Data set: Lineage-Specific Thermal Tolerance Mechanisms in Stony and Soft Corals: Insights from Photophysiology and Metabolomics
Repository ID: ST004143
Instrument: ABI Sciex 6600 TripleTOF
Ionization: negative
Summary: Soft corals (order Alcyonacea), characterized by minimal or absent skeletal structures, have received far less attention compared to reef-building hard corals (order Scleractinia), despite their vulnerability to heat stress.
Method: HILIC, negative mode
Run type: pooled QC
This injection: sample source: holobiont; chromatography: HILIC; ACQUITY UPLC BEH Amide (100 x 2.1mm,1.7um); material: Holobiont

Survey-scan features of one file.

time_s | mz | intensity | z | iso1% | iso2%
188 | 671.475 | 5.3e3 | 1 | 46 | -
188 | 566.588 | 4.8e3 | - | - | -
188 | 250.144 | 3.2e3 | - | - | -
188 | 652.319 | 2.9e3 | - | - | -
188 | 1053.733 | 2.6e3 | - | - | -
188 | 713.402 | 2.5e3 | - | - | -
188 | 666.369 | 2.4e3 | - | - | -
189 | 552.330 | 2.7e4 | 1 | 22 | -
189 | 741.376 | 2.5e4 | 1 | 39 | -
189 | 755.427 | 2.2e4 | - | - | -
189 | 500.276 | 1.7e4 | - | - | -
189 | 975.708 | 6.6e3 | 1 | 52 | -
189 | 262.092 | 5.9e3 | - | - | -
189 | 708.392 | 5.5e3 | 1 | 47 | -
189 | 394.124 | 3.9e3 | - | - | -
189 | 221.070 | 3.5e3 | - | - | -
189 | 573.193 | 2.5e3 | - | - | -
189 | 492.344 | 3.3e4 | 1 | 28 | -
189 | 1186.561 | 2.3e4 | 1 | 67 | 30
189 | 138.055 | 1.8e4 | - | - | -
189 | 1047.733 | 1.2e4 | - | - | -
189 | 493.094 | 1.2e4 | - | - | -
189 | 142.032 | 1.0e4 | - | - | -
189 | 328.039 | 8.4e3 | - | - | -
189 | 200.056 | 5.5e3 | - | - | -
189 | 987.674 | 5.1e3 | 1 | 51 | -
189 | 331.021 | 5.1e3 | - | - | -
189 | 624.421 | 4.9e3 | - | - | -
189 | 239.092 | 4.9e3 | - | - | -
189 | 120.045 | 4.8e3 | - | - | -
189 | 404.033 | 4.7e3 | - | - | -
189 | 388.055 | 4.5e3 | - | - | -
189 | 435.107 | 4.3e3 | - | - | -
189 | 560.299 | 4.3e3 | - | - | -
189 | 320.118 | 3.7e3 | - | - | -
189 | 563.300 | 3.4e3 | - | - | -
189 | 478.783 | 3.0e3 | - | - | -
189 | 504.307 | 2.9e3 | - | - | -
189 | 609.169 | 2.8e3 | - | - | -
189 | 582.192 | 2.8e3 | - | - | -
189 | 150.056 | 2.5e3 | - | - | -
189 | 383.120 | 2.2e3 | - | - | -
190 | 999.531 | 3.3e4 | 1 | 59 | 15
190 | 667.285 | 2.8e4 | 1 | 38 | 42
190 | 706.436 | 1.7e4 | 1 | 35 | -
190 | 443.285 | 1.5e4 | 1 | 20 | -
190 | 921.500 | 1.3e4 | 1 | 55 | 17
190 | 382.147 | 7.4e3 | - | - | -
190 | 1056.739 | 7.3e3 | - | - | -
190 | 319.151 | 6.9e3 | - | - | -
190 | 358.196 | 4.7e3 | - | - | -
190 | 564.364 | 4.5e3 | - | - | -
190 | 355.128 | 4.3e3 | - | - | -
190 | 881.471 | 3.9e3 | 1 | 51 | -
190 | 477.267 | 3.2e3 | - | - | -
190 | 1105.679 | 3.2e3 | - | - | -
190 | 419.168 | 3.2e3 | - | - | -
190 | 674.312 | 2.9e3 | - | - | -
190 | 344.013 | 2.9e3 | - | - | -
190 | 383.207 | 2.2e3 | - | - | -
191 | 377.245 | 1.1e4 | - | - | -
191 | 208.120 | 1.1e4 | - | - | -
191 | 631.311 | 9.7e3 | 1 | 35 | -
191 | 243.134 | 8.4e3 | - | - | -
191 | 997.676 | 7.5e3 | 1 | 50 | -
191 | 421.272 | 6.6e3 | - | - | -
191 | 344.219 | 4.3e3 | - | - | -
191 | 960.649 | 3.6e3 | - | - | -
191 | 878.360 | 3.4e3 | - | - | -
191 | 454.271 | 2.4e3 | - | - | -
191 | 526.348 | 4.3e4 | - | - | -
191 | 622.365 | 4.1e4 | 1 | 32 | -
191 | 395.255 | 3.7e4 | 1 | 17 | -
191 | 527.347 | 2.8e4 | - | - | -
191 | 538.647 | 2.5e4 | 1 | 32 | -
191 | 426.106 | 2.4e4 | 1 | 18 | -
191 | 523.350 | 2.0e4 | 1 | 36 | -
191 | 945.666 | 1.9e4 | 1 | 46 | -
191 | 876.610 | 1.6e4 | 1 | 39 | -
191 | 1179.710 | 1.3e4 | - | - | -
191 | 496.303 | 1.2e4 | 1 | 26 | -
191 | 528.342 | 1.2e4 | - | - | -
191 | 780.348 | 1.1e4 | 1 | 50 | 26
191 | 1103.711 | 1.0e4 | 1 | 81 | -
191 | 1163.731 | 9.8e3 | 1 | 74 | -
191 | 391.081 | 7.8e3 | - | - | -
191 | 764.373 | 5.9e3 | 1 | 60 | 35
191 | 1019.756 | 5.9e3 | - | - | -
191 | 658.333 | 5.2e3 | - | - | -
191 | 477.262 | 4.7e3 | - | - | -
191 | 796.323 | 3.0e3 | - | - | -
191 | 675.508 | 2.9e3 | - | - | -
191 | 579.260 | 2.8e3 | - | - | -
191 | 339.171 | 2.8e3 | - | - | -
192 | 464.848 | 5.8e3 | 1 | 40 | -
192 | 684.428 | 2.4e3 | - | - | -
193 | 538.349 | 3.5e4 | 1 | 24 | -
193 | 159.092 | 8.6e3 | - | - | -
193 | 1057.738 | 7.6e3 | 1 | 45 | -
193 | 430.092 | 6.3e3 | - | - | -
193 | 148.006 | 4.1e3 | - | - | -
193 | 476.273 | 2.9e3 | - | - | -
193 | 551.314 | 2.5e3 | - | - | -
193 | 452.277 | 4.0e4 | 1 | 12 | -
193 | 624.317 | 3.2e4 | 1 | 30 | -
193 | 608.339 | 2.0e4 | 1 | 45 | 41
193 | 548.323 | 1.8e4 | 1 | 42 | 13
193 | 215.032 | 1.7e4 | - | - | -
193 | 1055.737 | 1.4e4 | - | - | -
193 | 933.665 | 1.3e4 | - | - | -
193 | 919.651 | 1.1e4 | 1 | 45 | -
193 | 429.270 | 1.1e4 | 1 | 18 | -
193 | 694.306 | 7.4e3 | - | - | -
193 | 706.310 | 5.9e3 | 1 | 53 | 21
193 | 422.191 | 5.6e3 | - | - | -
193 | 1082.755 | 4.8e3 | 1 | 63 | -
193 | 461.243 | 4.4e3 | 1 | 47 | -
193 | 463.254 | 4.4e3 | - | - | -
193 | 690.329 | 4.1e3 | 1 | 52 | -
193 | 210.043 | 2.7e3 | - | - | -
193 | 364.187 | 2.7e3 | - | - | -
193 | 494.287 | 2.5e3 | - | - | -
193 | 570.373 | 2.2e3 | - | - | -
194 | 143.071 | 1.5e4 | - | - | -
194 | 300.039 | 1.2e4 | - | - | -
194 | 622.302 | 1.0e4 | 1 | 30 | -
194 | 546.309 | 7.1e3 | 1 | 40 | -
194 | 606.322 | 7.1e3 | - | - | -
194 | 484.312 | 6.2e3 | 1 | 32 | -
194 | 161.045 | 4.9e3 | - | - | -
194 | 1018.502 | 3.9e3 | 1 | 64 | -
194 | 564.299 | 3.7e3 | - | - | -
194 | 514.322 | 3.6e3 | - | - | -
194 | 1085.548 | 3.6e3 | - | - | -
194 | 211.061 | 3.1e3 | - | - | -
194 | 225.063 | 3.1e3 | - | - | -
194 | 704.295 | 2.8e3 | - | - | -
194 | 221.066 | 2.3e3 | - | - | -
194 | 408.165 | 2.3e3 | - | - | -
194 | 414.191 | 2.1e3 | - | - | -
194 | 452.311 | 2.6e4 | 1 | 21 | -
194 | 301.026 | 1.2e4 | - | - | -
194 | 450.261 | 9.1e3 | 1 | 22 | -
194 | 1084.547 | 6.3e3 | 1 | 56 | -
194 | 671.512 | 6.2e3 | - | - | -
194 | 1034.494 | 4.5e3 | 1 | 66 | -
194 | 971.498 | 4.4e3 | 1 | 57 | -
194 | 1007.475 | 3.9e3 | - | - | -
194 | 242.052 | 3.2e3 | - | - | -
194 | 252.146 | 3.0e3 | - | - | -
194 | 413.240 | 2.9e3 | - | - | -
194 | 955.505 | 2.7e3 | 1 | 54 | -
194 | 159.030 | 2.6e3 | - | - | -
194 | 690.440 | 2.4e3 | - | - | -
194 | 1009.477 | 2.1e3 | - | - | -
195 | 265.147 | 1.7e4 | - | - | -
195 | 468.271 | 1.5e4 | 1 | 27 | -
195 | 169.065 | 2.7e3 | - | - | -
196 | 657.496 | 3.0e4 | 1 | 39 | 12
196 | 596.286 | 2.6e4 | 1 | 31 | 12
196 | 512.334 | 1.9e4 | 1 | 32 | 15
196 | 580.308 | 1.8e4 | 1 | 42 | 26
196 | 520.292 | 1.8e4 | 1 | 39 | 18
196 | 652.369 | 1.4e4 | 1 | 44 | 14
196 | 349.077 | 1.2e4 | - | - | -
196 | 678.280 | 7.7e3 | 1 | 51 | 22
196 | 877.603 | 7.2e3 | 1 | 47 | -
196 | 694.256 | 3.7e3 | - | - | -
196 | 662.301 | 3.6e3 | 1 | 53 | 57
196 | 116.929 | 5.8e3 | - | - | -
196 | 536.266 | 5.7e3 | 1 | 26 | -
196 | 438.098 | 4.7e3 | 1 | 20 | -
196 | 436.907 | 4.1e3 | - | - | -
196 | 157.123 | 3.7e3 | - | - | -
197 | 306.119 | 1.1e4 | - | - | -
197 | 308.150 | 6.8e3 | - | - | -
197 | 299.005 | 3.5e3 | - | - | -
197 | 433.244 | 3.5e3 | 1 | 31 | -
197 | 266.150 | 2.4e3 | - | - | -
198 | 226.083 | 9.5e3 | 1 | 12 | -
198 | 303.024 | 4.8e3 | - | - | -
198 | 243.196 | 2.9e3 | - | - | -
199 | 309.101 | 1.8e4 | 1 | 13 | 7
199 | 190.035 | 1.4e4 | - | - | -
199 | 311.037 | 4.0e3 | - | - | -
199 | 219.175 | 3.1e3 | 1 | 17 | -
199 | 241.180 | 2.4e3 | - | - | -
200 | 147.030 | 7.5e3 | 1 | 7 | -
200 | 229.020 | 4.4e3 | - | - | -
200 | 788.374 | 3.8e3 | 1 | 44 | -
200 | 138.019 | 3.7e3 | - | - | -
200 | 785.396 | 1.4e4 | 1 | 42 | 13
200 | 725.375 | 1.3e4 | 1 | 39 | 12
200 | 305.019 | 3.9e3 | - | - | -
200 | 761.353 | 3.3e3 | - | - | -
200 | 459.013 | 3.0e3 | - | - | -
200 | 387.009 | 3.0e3 | 1 | 34 | -
200 | 502.025 | 2.5e3 | - | - | -
200 | 610.334 | 2.1e3 | - | - | -
201 | 202.027 | 4.2e4 | - | - | -
